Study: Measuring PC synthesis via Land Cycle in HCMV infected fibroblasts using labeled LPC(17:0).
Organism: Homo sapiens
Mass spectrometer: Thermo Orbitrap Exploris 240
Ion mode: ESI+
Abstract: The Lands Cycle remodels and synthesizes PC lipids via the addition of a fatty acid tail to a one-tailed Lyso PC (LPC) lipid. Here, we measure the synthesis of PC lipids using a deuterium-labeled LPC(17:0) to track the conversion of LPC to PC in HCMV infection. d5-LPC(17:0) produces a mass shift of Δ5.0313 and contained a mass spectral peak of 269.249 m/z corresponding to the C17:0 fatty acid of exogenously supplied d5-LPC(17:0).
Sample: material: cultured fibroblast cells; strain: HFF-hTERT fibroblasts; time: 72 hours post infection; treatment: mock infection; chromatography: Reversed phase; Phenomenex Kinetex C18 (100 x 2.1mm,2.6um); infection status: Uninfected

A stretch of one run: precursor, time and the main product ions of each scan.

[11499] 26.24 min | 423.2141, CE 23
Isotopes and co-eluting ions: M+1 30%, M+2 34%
79.0045 = 32, 125.1317 = 35, 167.9747 = 30, 228.9664 = 100, 268.9016 = 33, 294.1913 = 35, 309.3707 = 29, 362.9495 = 29

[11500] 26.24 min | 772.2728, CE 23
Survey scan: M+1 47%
94.9574 = 80, 139.9923 = 85, 164.8556 = 90, 545.4037 = 100

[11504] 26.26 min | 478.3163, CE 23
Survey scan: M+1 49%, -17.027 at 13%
87.1232 = 79, 166.1753 = 85, 167.1801 = 77, 327.1004 = 100

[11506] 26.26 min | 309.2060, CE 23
54.3667 = 84, 57.4959 = 86, 70.0470 = 91, 79.7709 = 88, 82.8629 = 75, 83.8115 = 75, 103.8111 = 79, 104.7078 = 95, 155.5831 = 88, 182.0729 = 84, 198.6984 = 100, 260.6008 = 96

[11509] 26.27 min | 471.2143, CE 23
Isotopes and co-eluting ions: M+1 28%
108.1194 = 11, 186.0134 = 12, 228.9664 = 81, 471.2138 = 100

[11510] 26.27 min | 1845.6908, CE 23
475.1181 = 80, 478.8346 = 100, 505.6517 = 89, 879.2519 = 94

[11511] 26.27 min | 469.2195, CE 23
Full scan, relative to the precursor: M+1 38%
76.9629 = 24, 92.8607 = 23, 129.8317 = 22, 253.2359 = 28, 360.8136 = 23, 407.0060 = 22, 469.2213 = 100

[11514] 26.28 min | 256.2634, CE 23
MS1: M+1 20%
256.2633 = 100

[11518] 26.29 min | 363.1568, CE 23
50.2207 = 13, 65.6394 = 11, 75.7201 = 13, 79.8692 = 12, 81.5975 = 11, 93.9688 = 12, 95.7645 = 12, 120.5644 = 13, 308.4179 = 13, 363.1581 = 100

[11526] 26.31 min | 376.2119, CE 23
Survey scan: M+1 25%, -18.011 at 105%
52.0486 = 53, 88.9782 = 100, 101.1323 = 51, 114.0004 = 51, 239.2335 = 52, 363.7075 = 69

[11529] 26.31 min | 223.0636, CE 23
54.9901 = 9, 71.0113 = 11, 130.8275 = 12, 223.0634 = 100

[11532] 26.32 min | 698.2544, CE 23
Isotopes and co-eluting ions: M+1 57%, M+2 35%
90.8825 = 58, 108.9643 = 50, 132.8522 = 52, 213.1825 = 57, 228.9681 = 100, 430.0134 = 58, 570.5079 = 54, 631.1149 = 48

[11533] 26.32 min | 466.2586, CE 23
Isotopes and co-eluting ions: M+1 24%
56.9552 = 83, 120.8939 = 72, 190.8076 = 74, 228.9704 = 100, 338.0952 = 89, 390.4073 = 69

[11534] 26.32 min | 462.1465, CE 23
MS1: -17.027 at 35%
53.9200 = 23, 72.0051 = 20, 79.0768 = 23, 101.0658 = 20, 228.9562 = 53, 228.9718 = 100, 424.4772 = 23

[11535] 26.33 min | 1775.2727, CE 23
182.8730 = 50, 197.8557 = 53, 202.0891 = 100, 205.1136 = 56, 256.4319 = 62, 330.1308 = 57, 334.2265 = 51, 342.4300 = 55, 536.7272 = 54, 639.0726 = 58

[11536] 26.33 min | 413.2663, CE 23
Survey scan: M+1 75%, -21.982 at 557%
62.9451 = 17, 77.8837 = 18, 202.0893 = 36, 262.9708 = 16, 413.2661 = 100

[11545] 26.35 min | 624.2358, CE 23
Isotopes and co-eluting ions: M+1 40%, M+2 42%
68.0995 = 58, 76.0173 = 49, 177.0947 = 52, 202.0893 = 100, 223.9545 = 59, 228.9652 = 78, 255.9347 = 54, 464.1331 = 51, 560.6338 = 58

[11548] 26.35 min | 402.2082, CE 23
62.0659 = 85, 101.8801 = 81, 183.9304 = 81, 204.0276 = 100, 219.8269 = 89, 261.7464 = 85

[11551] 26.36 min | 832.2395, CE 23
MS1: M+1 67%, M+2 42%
88.9783 = 13, 221.0848 = 24, 228.9667 = 13, 239.0954 = 20, 281.0511 = 12, 295.1031 = 11, 299.0622 = 29, 355.0696 = 100, 369.9886 = 10, 415.0368 = 12, 429.0883 = 23

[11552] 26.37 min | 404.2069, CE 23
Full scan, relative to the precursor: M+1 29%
72.0977 = 54, 73.0075 = 58, 81.9325 = 55, 85.0339 = 51, 88.9783 = 52, 90.8666 = 57, 144.0798 = 52, 147.0587 = 52, 202.0659 = 96, 202.0893 = 100, 263.9516 = 49

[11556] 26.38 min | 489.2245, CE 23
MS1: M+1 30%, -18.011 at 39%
239.8121 = 3, 380.3711 = 3, 399.0807 = 3, 471.7767 = 3, 489.2254 = 100

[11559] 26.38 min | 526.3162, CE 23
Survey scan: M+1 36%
118.8818 = 49, 202.0894 = 95, 228.9708 = 77, 232.9392 = 63, 261.1215 = 56, 324.2027 = 68, 327.2012 = 100, 424.7768 = 53, 492.7023 = 50

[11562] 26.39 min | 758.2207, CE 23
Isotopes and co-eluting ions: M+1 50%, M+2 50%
149.0452 = 9, 167.0559 = 12, 202.0892 = 11, 221.0846 = 22, 225.0441 = 7, 228.9631 = 8, 239.0958 = 27, 281.0511 = 36, 295.1025 = 16, 299.0616 = 100, 341.0192 = 15, 355.0700 = 50, 359.0279 = 36, 415.0367 = 42, 429.0891 = 64, 429.1239 = 10, 503.1067 = 57, 758.2208 = 9

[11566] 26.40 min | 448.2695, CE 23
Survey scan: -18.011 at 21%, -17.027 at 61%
51.0374 = 84, 53.9523 = 100, 80.8708 = 97, 146.1748 = 91, 251.1069 = 85, 301.8776 = 99

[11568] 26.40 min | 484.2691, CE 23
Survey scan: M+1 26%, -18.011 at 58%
74.9618 = 10, 138.9871 = 11, 152.8537 = 10, 185.8596 = 10, 222.8237 = 9, 438.0222 = 11, 465.6557 = 11, 484.2755 = 100

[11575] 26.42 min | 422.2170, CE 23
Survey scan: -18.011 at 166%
51.3528 = 79, 51.4417 = 87, 51.9480 = 100, 77.7366 = 92, 78.9551 = 85, 83.8268 = 78, 94.7629 = 88, 105.7055 = 88, 228.9697 = 88

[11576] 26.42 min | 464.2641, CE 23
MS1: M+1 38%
78.0355 = 48, 161.9540 = 45, 202.0892 = 92, 228.9683 = 100, 373.7837 = 46

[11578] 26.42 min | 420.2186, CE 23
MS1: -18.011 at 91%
52.8956 = 83, 228.9650 = 100, 318.2600 = 76, 399.1143 = 93

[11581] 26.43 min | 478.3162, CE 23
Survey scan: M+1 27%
90.9414 = 60, 121.1224 = 68, 122.0962 = 71, 228.9675 = 100, 270.7423 = 66, 379.0187 = 63, 420.3953 = 67, 465.4810 = 69, 468.4127 = 63

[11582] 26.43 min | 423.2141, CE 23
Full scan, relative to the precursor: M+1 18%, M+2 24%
82.9199 = 2, 89.0599 = 3, 105.0067 = 2, 244.8597 = 2, 419.8869 = 2, 423.2140 = 100

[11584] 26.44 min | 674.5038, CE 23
89.0598 = 44, 111.1268 = 29, 133.0862 = 100, 164.8419 = 26, 274.7838 = 32

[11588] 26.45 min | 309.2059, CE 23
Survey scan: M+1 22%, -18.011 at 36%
59.0518 = 60, 65.0835 = 62, 86.8816 = 49, 106.8785 = 52, 181.9440 = 65, 202.0894 = 93, 228.9635 = 78, 309.2054 = 100

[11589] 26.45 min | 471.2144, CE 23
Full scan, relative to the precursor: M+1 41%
51.9231 = 5, 59.0406 = 4, 158.0503 = 4, 178.8936 = 4, 202.0894 = 8, 288.8864 = 5, 292.0874 = 4, 471.2136 = 100

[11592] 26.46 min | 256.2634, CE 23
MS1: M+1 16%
202.0779 = 1, 256.2634 = 100

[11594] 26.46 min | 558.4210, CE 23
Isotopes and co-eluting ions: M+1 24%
73.0309 = 15, 88.9784 = 19, 89.0599 = 23, 202.0778 = 100, 261.9496 = 13, 430.7188 = 14, 451.3070 = 14, 522.8705 = 15, 529.1989 = 16

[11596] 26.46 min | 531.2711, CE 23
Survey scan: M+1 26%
71.0635 = 6, 103.1230 = 5, 165.9333 = 6, 202.0775 = 35, 210.8780 = 5, 246.8452 = 6, 416.2609 = 5, 515.1344 = 6, 531.2723 = 100

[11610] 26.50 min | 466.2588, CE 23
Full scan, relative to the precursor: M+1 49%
81.0738 = 48, 93.9814 = 61, 143.1121 = 47, 163.9979 = 63, 228.9614 = 100, 267.3235 = 65, 398.1969 = 58, 454.3325 = 54

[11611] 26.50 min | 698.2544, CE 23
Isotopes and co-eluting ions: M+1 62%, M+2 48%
112.9777 = 51, 116.9281 = 53, 221.0845 = 99, 239.0946 = 84, 245.0275 = 64, 283.1393 = 54, 295.1039 = 100, 355.0685 = 51, 399.4292 = 60, 406.0310 = 52

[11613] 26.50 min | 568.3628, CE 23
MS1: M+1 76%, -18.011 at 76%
89.9520 = 73, 92.9145 = 64, 113.9059 = 66, 117.8802 = 64, 222.0504 = 58, 228.9635 = 100, 299.3610 = 65

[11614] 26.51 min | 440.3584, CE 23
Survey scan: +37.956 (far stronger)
70.0474 = 100, 138.8912 = 90, 239.7857 = 93

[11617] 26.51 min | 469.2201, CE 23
83.9541 = 6, 160.9113 = 7, 209.9671 = 6, 224.8018 = 7, 228.9673 = 17, 354.1779 = 7, 464.2284 = 7, 469.2198 = 100

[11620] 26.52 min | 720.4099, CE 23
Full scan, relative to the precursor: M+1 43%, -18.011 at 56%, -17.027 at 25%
156.1576 = 91, 157.9801 = 89, 192.2235 = 100, 360.8857 = 100

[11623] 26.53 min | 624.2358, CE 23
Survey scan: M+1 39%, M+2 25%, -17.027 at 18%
81.0183 = 65, 88.1044 = 52, 92.1277 = 52, 120.1029 = 70, 184.9027 = 51, 228.9698 = 100, 251.9720 = 55, 306.0292 = 49, 341.0526 = 58, 350.0416 = 53, 387.0686 = 56

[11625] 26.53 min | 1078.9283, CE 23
153.9597 = 40, 162.1162 = 42, 177.9148 = 39, 228.9660 = 100, 383.4288 = 40, 408.0140 = 42, 888.6413 = 45

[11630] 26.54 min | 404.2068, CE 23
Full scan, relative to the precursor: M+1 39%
88.9781 = 100, 110.8608 = 75, 127.9452 = 76, 138.1491 = 84, 173.1027 = 70, 198.9225 = 82, 227.8221 = 69, 338.8657 = 78, 400.3604 = 77

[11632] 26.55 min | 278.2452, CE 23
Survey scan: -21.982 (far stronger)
64.0728 = 29, 202.0894 = 45, 228.9672 = 41, 263.1302 = 28, 278.2457 = 100

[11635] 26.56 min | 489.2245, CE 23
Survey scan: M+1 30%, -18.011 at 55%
95.0110 = 2, 110.9331 = 2, 138.1188 = 2, 228.9685 = 3, 389.2143 = 2, 443.2304 = 2, 484.6671 = 2, 489.2251 = 100

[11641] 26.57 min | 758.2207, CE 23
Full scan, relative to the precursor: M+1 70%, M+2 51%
149.0451 = 15, 167.0554 = 6, 184.0739 = 7, 202.0892 = 9, 221.0844 = 17, 225.0424 = 14, 228.9660 = 8, 239.0953 = 15, 281.0504 = 46, 295.1026 = 7, 299.0612 = 100, 341.0179 = 18, 355.0702 = 53, 359.0284 = 42, 415.0356 = 42, 429.0888 = 67, 476.1180 = 6, 503.1069 = 67

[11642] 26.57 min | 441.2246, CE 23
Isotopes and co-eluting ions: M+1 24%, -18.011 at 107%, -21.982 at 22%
133.0859 = 1, 166.8041 = 1, 228.9691 = 3, 441.2244 = 100

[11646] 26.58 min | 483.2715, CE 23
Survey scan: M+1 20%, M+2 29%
67.9327 = 33, 75.9767 = 33, 83.9508 = 27, 89.0598 = 82, 133.0860 = 63, 228.9607 = 35, 350.0852 = 31, 467.3589 = 100

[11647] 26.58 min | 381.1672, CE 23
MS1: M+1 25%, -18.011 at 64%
231.7536 = 2, 381.1670 = 100

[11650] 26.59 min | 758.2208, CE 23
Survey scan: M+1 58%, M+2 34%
121.1222 = 18, 133.0859 = 43, 134.9509 = 20, 154.0713 = 19, 184.0734 = 100, 202.0893 = 34, 281.0518 = 27, 299.0618 = 51, 300.0636 = 38, 301.0590 = 25, 357.0671 = 23, 425.4268 = 23, 431.0847 = 43, 434.9877 = 24, 505.1094 = 23, 506.1017 = 19, 589.0425 = 18, 754.1513 = 20

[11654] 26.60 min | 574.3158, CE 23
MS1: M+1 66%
60.9792 = 67, 136.8382 = 59, 167.9027 = 51, 228.9610 = 77, 228.9734 = 100, 282.8798 = 56, 299.1642 = 74, 328.2980 = 52, 332.6732 = 53, 354.9734 = 65

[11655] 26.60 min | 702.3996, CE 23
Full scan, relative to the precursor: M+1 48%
89.0598 = 61, 133.0859 = 100, 183.8574 = 33, 209.9198 = 35, 221.1373 = 36, 225.2106 = 27, 228.9621 = 73, 228.9747 = 36, 503.3065 = 78

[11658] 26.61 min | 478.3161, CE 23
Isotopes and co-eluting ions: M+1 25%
52.0794 = 43, 53.0066 = 42, 58.0568 = 37, 76.9279 = 46, 228.9668 = 100, 242.0050 = 47, 300.6753 = 40, 302.7490 = 47, 336.6834 = 40, 373.6992 = 44, 407.2405 = 45, 436.4120 = 47

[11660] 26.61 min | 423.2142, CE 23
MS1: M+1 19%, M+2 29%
54.0076 = 1, 89.0596 = 3, 118.0957 = 1, 141.1819 = 1, 228.9622 = 2, 253.7686 = 1, 423.2139 = 100

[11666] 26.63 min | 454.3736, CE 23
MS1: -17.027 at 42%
71.0563 = 56, 86.1156 = 50, 202.0893 = 100, 228.9601 = 57, 228.9717 = 60, 295.9856 = 45, 305.9437 = 53

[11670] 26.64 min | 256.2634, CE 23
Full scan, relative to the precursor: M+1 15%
256.2632 = 100

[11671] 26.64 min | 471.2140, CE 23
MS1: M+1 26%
73.0560 = 2, 87.0558 = 2, 166.0796 = 2, 228.9623 = 4, 228.9750 = 2, 235.7782 = 2, 356.1688 = 2, 471.2139 = 100

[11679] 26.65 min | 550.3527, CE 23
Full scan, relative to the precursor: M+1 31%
64.0047 = 55, 87.0831 = 52, 133.0384 = 50, 163.0698 = 47, 202.0893 = 100, 236.9340 = 52, 259.2375 = 46, 414.0345 = 55

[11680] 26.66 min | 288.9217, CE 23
58.9829 = 40, 90.9768 = 44, 124.0572 = 37, 202.0895 = 84, 220.9346 = 96, 256.2636 = 100

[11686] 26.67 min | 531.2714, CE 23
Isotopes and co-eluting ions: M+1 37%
57.7591 = 2, 60.7931 = 2, 76.4718 = 3, 82.4507 = 3, 153.4007 = 2, 173.8781 = 2, 198.2758 = 3, 266.5769 = 3, 531.2715 = 100

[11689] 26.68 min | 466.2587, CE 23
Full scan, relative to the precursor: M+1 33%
59.9319 = 70, 65.0118 = 100, 92.0605 = 82, 173.0536 = 74, 178.9717 = 88

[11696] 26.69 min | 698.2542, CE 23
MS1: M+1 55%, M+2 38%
221.0845 = 97, 228.1946 = 74, 228.9644 = 100, 313.1114 = 73, 326.0840 = 66, 335.8575 = 67, 338.1369 = 80, 435.1871 = 81, 686.9987 = 86

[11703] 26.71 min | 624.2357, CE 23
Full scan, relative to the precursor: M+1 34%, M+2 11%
187.2179 = 53, 228.9664 = 100, 376.9936 = 60, 514.1036 = 62, 585.3790 = 57, 591.5372 = 64

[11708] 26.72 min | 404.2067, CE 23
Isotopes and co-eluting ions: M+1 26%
54.9178 = 100, 54.9961 = 83, 86.8652 = 96, 88.9784 = 98, 117.0091 = 94, 147.1676 = 100, 219.2799 = 94, 236.0960 = 97

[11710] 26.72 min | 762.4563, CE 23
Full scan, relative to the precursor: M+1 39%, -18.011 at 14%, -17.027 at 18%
89.0598 = 80, 181.9661 = 54, 206.9890 = 48, 225.2551 = 48, 283.0494 = 66, 301.0598 = 57, 311.7028 = 50, 339.3740 = 53, 353.0125 = 46, 361.0271 = 47, 577.5172 = 100, 624.1736 = 55

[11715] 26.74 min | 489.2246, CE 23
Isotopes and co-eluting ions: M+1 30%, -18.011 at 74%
60.9547 = 2, 76.0888 = 2, 121.9327 = 2, 128.8650 = 2, 131.1314 = 2, 239.8936 = 2, 377.1862 = 2, 489.2247 = 100

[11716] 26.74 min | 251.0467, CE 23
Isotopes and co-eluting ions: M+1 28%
75.0441 = 4, 117.0909 = 5, 135.0806 = 15, 143.0192 = 2, 251.0466 = 100

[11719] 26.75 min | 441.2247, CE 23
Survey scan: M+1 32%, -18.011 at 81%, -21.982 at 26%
66.9743 = 1, 70.9492 = 1, 86.0007 = 1, 228.9668 = 1, 441.2242 = 100

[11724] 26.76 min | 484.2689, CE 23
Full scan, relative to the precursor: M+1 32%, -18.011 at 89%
127.0742 = 5, 129.0771 = 5, 129.1643 = 6, 133.0863 = 9, 177.1124 = 8, 228.9666 = 7, 467.3593 = 15, 479.1178 = 7, 484.2744 = 100

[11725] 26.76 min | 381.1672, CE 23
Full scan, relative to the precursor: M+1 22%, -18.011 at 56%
84.0676 = 2, 151.8096 = 1, 202.0658 = 4, 228.9709 = 3, 286.8631 = 2, 329.7390 = 2, 381.1671 = 100

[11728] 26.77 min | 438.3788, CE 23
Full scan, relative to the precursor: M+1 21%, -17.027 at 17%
53.9183 = 88, 120.1353 = 100, 133.0861 = 88, 203.2569 = 92, 224.0102 = 92, 240.1355 = 94, 279.9712 = 95, 392.1641 = 100, 420.4677 = 89

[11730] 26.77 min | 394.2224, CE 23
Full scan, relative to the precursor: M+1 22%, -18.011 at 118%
50.9347 = 56, 90.1121 = 51, 163.9890 = 53, 228.9612 = 100, 228.9738 = 74, 259.7145 = 61, 272.3109 = 58, 339.8844 = 64
